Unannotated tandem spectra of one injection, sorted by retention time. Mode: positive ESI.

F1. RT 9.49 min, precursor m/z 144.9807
102.0756  65
103.9582  131
104.0464  217
119.9755  44
121.9652  550
122.9717  90
131.9633  107
144.9844  1000

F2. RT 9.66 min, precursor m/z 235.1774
86.0960  128
148.0029  39
169.0394  19
191.0094  22
218.0925  22
235.1790  1000

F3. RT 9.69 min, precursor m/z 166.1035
80.9465  133
124.0876  1000
125.0928  112
126.0587  155

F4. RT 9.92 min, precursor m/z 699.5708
699.5727  1000

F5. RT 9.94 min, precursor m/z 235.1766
86.0957  1000
87.9713  125
104.0055  129
105.0044  232
147.0143  216
168.0370  461
169.0380  357
190.0151  207
205.2319  91

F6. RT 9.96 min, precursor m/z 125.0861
84.0438  1000

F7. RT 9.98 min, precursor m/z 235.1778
86.0973  1000
87.1011  110
105.0027  101
168.0381  251
169.0346  195
177.0959  106
190.0161  93
191.0191  68

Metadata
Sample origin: Homo sapiens
Instrument: maXis
Preparation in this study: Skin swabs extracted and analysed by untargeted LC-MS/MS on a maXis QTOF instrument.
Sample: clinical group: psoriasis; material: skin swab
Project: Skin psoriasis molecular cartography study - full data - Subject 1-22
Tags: Skin, Psoriasis
MassIVE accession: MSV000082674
